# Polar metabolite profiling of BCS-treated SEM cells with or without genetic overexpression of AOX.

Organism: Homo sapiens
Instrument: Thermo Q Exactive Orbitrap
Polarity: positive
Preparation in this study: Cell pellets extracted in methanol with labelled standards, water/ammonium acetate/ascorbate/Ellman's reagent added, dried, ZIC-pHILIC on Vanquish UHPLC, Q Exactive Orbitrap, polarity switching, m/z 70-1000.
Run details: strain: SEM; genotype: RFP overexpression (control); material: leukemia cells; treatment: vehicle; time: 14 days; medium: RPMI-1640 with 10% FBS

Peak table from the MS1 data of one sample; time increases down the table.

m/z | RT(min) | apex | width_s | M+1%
444.377 | 7.04 | 1.9e5 | 88 | -
367.091 | 7.04 | 1.7e5 | 23 | -
124.024 | 7.04 | 1.6e5 | 30 | -
162.997 | 7.04 | 8.7e4 | 14 | -
186.095 | 7.04 | 8.2e4 | 30 | -
162.008 | 7.04 | 7.5e4 | 27 | -
89.107 | 7.04 | 5.5e4 | 57 | -
116.107 | 7.04 | 5.1e4 | 48 | -
181.028 | 7.06 | 3.9e5 | 27 | -
140.002 | 7.06 | 2.5e5 | 30 | -
159.185 | 7.06 | 1.8e5 | 160 | -
103.039 | 7.06 | 1.6e5 | 20 | -
206.077 | 7.06 | 1.4e5 | 27 | -
721.500 | 7.06 | 1.3e5 | 88 | -
214.032 | 7.06 | 1.1e5 | 42 | -
222.054 | 7.06 | 1.1e5 | 32 | -
157.133 | 7.06 | 1.0e5 | 45 | -
183.061 | 7.06 | 8.3e4 | 30 | -
224.039 | 7.06 | 8.2e4 | 20 | -
457.302 | 7.06 | 7.9e4 | 53 | -
246.074 | 7.06 | 7.8e4 | 32 | -
142.035 | 7.06 | 7.3e4 | 32 | -
166.051 | 7.06 | 7.2e4 | 29 | -
132.095 | 7.06 | 6.7e4 | 9 | -
309.039 | 7.06 | 6.0e4 | 14 | -
184.144 | 7.06 | 5.6e4 | 8 | -
125.107 | 7.06 | 4.5e4 | 29 | -
412.388 | 7.06 | 3.8e4 | 20 | -
241.079 | 7.09 | 1.8e5 | 11 | -
79.021 | 7.09 | 5.8e4 | 85 | -
302.242 | 7.09 | 4.4e4 | 48 | -
247.092 | 7.11 | 6.0e5 | 6 | -
139.119 | 7.11 | 5.7e5 | 7 | -
156.072 | 7.11 | 5.5e5 | 6 | -
445.976 | 7.11 | 3.9e5 | 6 | -
249.107 | 7.11 | 3.5e5 | 6 | -
86.096 | 7.11 | 1.8e5 | 6 | -
201.087 | 7.11 | 1.7e5 | 9 | -
176.113 | 7.11 | 1.7e5 | 8 | -
278.086 | 7.11 | 1.6e5 | 10 | -
227.102 | 7.11 | 7.1e4 | 18 | -
219.097 | 7.14 | 5.7e5 | 10 | -
245.076 | 7.14 | 4.5e5 | 10 | -
164.091 | 7.14 | 2.3e5 | 12 | -
213.087 | 7.14 | 1.5e5 | 12 | -
172.060 | 7.14 | 1.4e5 | 15 | -
413.139 | 7.14 | 1.4e5 | 10 | -
433.136 | 7.14 | 1.3e5 | 9 | -
171.076 | 7.14 | 1.3e5 | 12 | -
204.043 | 7.14 | 1.2e5 | 18 | -
287.086 | 7.14 | 1.1e5 | 9 | -
149.070 | 7.14 | 1.0e5 | 9 | -
377.164 | 7.14 | 8.9e4 | 40 | -
202.071 | 7.14 | 8.2e4 | 21 | -
288.202 | 7.14 | 8.1e4 | 16 | -
271.092 | 7.14 | 7.0e4 | 9 | -
227.065 | 7.14 | 6.4e4 | 6 | -
136.075 | 7.14 | 6.4e4 | 36 | -
198.087 | 7.14 | 6.4e4 | 7 | -
158.081 | 7.14 | 6.0e4 | 91 | -
429.999 | 7.14 | 5.9e4 | 9 | -
601.332 | 7.14 | 5.5e4 | 8 | -
261.144 | 7.16 | 5.7e5 | 10 | 14
167.081 | 7.16 | 5.6e5 | 10 | -
189.087 | 7.16 | 4.9e5 | 9 | -
158.044 | 7.16 | 4.1e5 | 10 | -
191.102 | 7.16 | 3.7e5 | 10 | -
776.959 | 7.16 | 3.3e5 | 7 | 31
259.092 | 7.16 | 3.1e5 | 13 | -
123.096 | 7.16 | 2.9e5 | 10 | -
559.994 | 7.16 | 2.9e5 | 9 | 30
299.083 | 7.16 | 2.6e5 | 15 | -
217.118 | 7.16 | 2.5e5 | 15 | -
217.081 | 7.16 | 2.4e5 | 10 | -
157.060 | 7.16 | 2.3e5 | 10 | -
297.068 | 7.16 | 2.3e5 | 9 | -
325.063 | 7.16 | 2.3e5 | 7 | -
274.079 | 7.16 | 2.2e5 | 9 | -
754.975 | 7.16 | 2.2e5 | 7 | -
205.118 | 7.16 | 2.2e5 | 9 | -
101.107 | 7.16 | 1.8e5 | 21 | -
258.107 | 7.16 | 1.8e5 | 9 | -
250.050 | 7.16 | 1.7e5 | 65 | -
234.096 | 7.16 | 1.5e5 | 63 | -
194.048 | 7.16 | 1.4e5 | 21 | -
125.071 | 7.16 | 1.3e5 | 120 | -
486.061 | 7.16 | 1.3e5 | 7 | -
205.081 | 7.16 | 1.2e5 | 9 | -
160.096 | 7.16 | 1.2e5 | 57 | -
280.089 | 7.16 | 1.2e5 | 7 | -
294.081 | 7.16 | 1.2e5 | 13 | -
653.099 | 7.16 | 1.2e5 | 6 | -
600.073 | 7.16 | 1.1e5 | 9 | -
267.108 | 7.16 | 1.1e5 | 7 | -
141.066 | 7.16 | 1.1e5 | 15 | -
174.076 | 7.16 | 1.0e5 | 15 | -
279.058 | 7.16 | 9.9e4 | 7 | -
228.097 | 7.16 | 9.8e4 | 7 | -
144.065 | 7.16 | 9.5e4 | 24 | -
216.097 | 7.16 | 9.0e4 | 7 | -
358.123 | 7.16 | 8.9e4 | 7 | -
371.190 | 7.16 | 7.8e4 | 6 | -
184.060 | 7.16 | 7.4e4 | 18 | -
196.097 | 7.16 | 7.3e4 | 6 | -
76.088 | 7.16 | 7.0e4 | 12 | -
131.060 | 7.16 | 5.8e4 | 7 | -
140.034 | 7.16 | 5.7e4 | 6 | -
187.071 | 7.16 | 5.4e4 | 7 | -
291.252 | 7.16 | 4.6e4 | 24 | -
197.117 | 7.16 | 4.3e4 | 15 | -
190.107 | 7.19 | 5.5e5 | 12 | -
276.070 | 7.19 | 2.8e5 | 10 | -
187.107 | 7.19 | 2.8e5 | 12 | -
207.062 | 7.19 | 2.4e5 | 9 | -
128.034 | 7.19 | 2.0e5 | 10 | -
433.106 | 7.19 | 2.0e5 | 9 | -
346.052 | 7.19 | 1.6e5 | 7 | -
244.081 | 7.19 | 1.2e5 | 7 | -
324.038 | 7.19 | 9.4e4 | 6 | -
122.078 | 7.19 | 8.3e4 | 16 | -
304.149 | 7.19 | 8.1e4 | 7 | -
199.071 | 7.19 | 6.8e4 | 6 | -
283.078 | 7.19 | 6.8e4 | 9 | -
438.376 | 7.19 | 6.2e4 | 21 | -
415.096 | 7.19 | 5.5e4 | 6 | -
94.065 | 7.19 | 5.4e4 | 69 | -
114.055 | 7.19 | 5.1e4 | 10 | -
640.031 | 7.19 | 4.9e4 | 6 | -
178.107 | 7.19 | 4.7e4 | 9 | -
387.101 | 7.21 | 3.5e5 | 10 | 22
538.004 | 7.21 | 3.3e5 | 10 | 22
320.076 | 7.21 | 2.5e5 | 7 | -
288.070 | 7.21 | 1.6e5 | 9 | -
322.075 | 7.21 | 1.0e5 | 16 | -
98.984 | 7.21 | 9.3e4 | 32 | -
176.992 | 7.21 | 8.5e4 | 9 | -
146.081 | 7.21 | 8.5e4 | 12 | -
542.959 | 7.21 | 8.2e4 | 7 | -
442.097 | 7.21 | 7.9e4 | 13 | -
138.091 | 7.21 | 7.4e4 | 86 | -
89.071 | 7.21 | 5.8e4 | 10 | -
73.084 | 7.21 | 5.6e4 | 9 | -
155.010 | 7.24 | 3.0e5 | 9 | -
270.073 | 7.24 | 2.2e5 | 7 | -
176.128 | 7.24 | 1.1e5 | 19 | -
304.065 | 7.24 | 9.2e4 | 16 | -
100.075 | 7.24 | 8.7e4 | 195 | -
173.092 | 7.24 | 8.5e4 | 10 | -
280.161 | 7.24 | 7.9e4 | 205 | -
154.049 | 7.24 | 7.5e4 | 24 | -
421.320 | 7.24 | 6.8e4 | 60 | -
722.503 | 7.24 | 6.0e4 | 116 | -
287.221 | 7.24 | 5.7e4 | 47 | -
137.071 | 7.24 | 5.3e4 | 20 | -
184.038 | 7.24 | 5.0e4 | 9 | -
71.085 | 7.24 | 4.6e4 | 12 | -
300.063 | 7.24 | 4.5e4 | 10 | -
296.130 | 7.26 | 2.7e5 | 157 | -
122.088 | 7.26 | 1.8e5 | 16 | -
172.152 | 7.26 | 1.6e5 | 135 | -
184.180 | 7.26 | 9.2e4 | 22 | -
152.070 | 7.26 | 5.5e4 | 123 | -
120.044 | 7.26 | 4.0e4 | 12 | -
172.133 | 7.29 | 2.1e5 | 62 | -
136.112 | 7.29 | 1.6e5 | 68 | -
150.026 | 7.29 | 1.6e5 | 166 | -
150.127 | 7.29 | 1.4e5 | 95 | -
392.164 | 7.29 | 1.3e5 | 10 | -
231.133 | 7.29 | 1.2e5 | 9 | -
190.049 | 7.29 | 1.1e5 | 33 | -
307.112 | 7.29 | 8.4e4 | 15 | -
185.117 | 7.29 | 8.2e4 | 188 | -
195.138 | 7.29 | 7.3e4 | 25 | -
276.194 | 7.29 | 7.0e4 | 30 | -
207.123 | 7.29 | 6.2e4 | 38 | -
358.116 | 7.29 | 5.8e4 | 9 | -
81.044 | 7.29 | 5.4e4 | 47 | -
344.226 | 7.29 | 5.1e4 | 24 | -
202.107 | 7.29 | 4.4e4 | 59 | -
166.097 | 7.29 | 4.2e4 | 24 | -
117.067 | 7.31 | 5.6e5 | 15 | -
294.053 | 7.31 | 3.5e5 | 186 | -
136.021 | 7.31 | 2.5e5 | 263 | -
83.060 | 7.31 | 2.1e5 | 131 | -
327.156 | 7.31 | 2.1e5 | 13 | -
366.049 | 7.31 | 1.9e5 | 12 | -
174.997 | 7.31 | 1.7e5 | 10 | -
116.058 | 7.31 | 1.5e5 | 10 | -
176.091 | 7.31 | 1.3e5 | 19 | -
356.121 | 7.31 | 1.3e5 | 15 | -
244.093 | 7.31 | 1.2e5 | 13 | -
221.112 | 7.31 | 8.9e4 | 56 | -
175.090 | 7.31 | 7.7e4 | 89 | -
163.111 | 7.31 | 5.8e4 | 12 | -
143.081 | 7.31 | 5.8e4 | 42 | -
424.102 | 7.31 | 5.6e4 | 9 | -
400.252 | 7.31 | 5.3e4 | 20 | -
291.081 | 7.31 | 5.1e4 | 9 | -
95.060 | 7.31 | 4.8e4 | 45 | -
281.139 | 7.31 | 4.6e4 | 13 | -
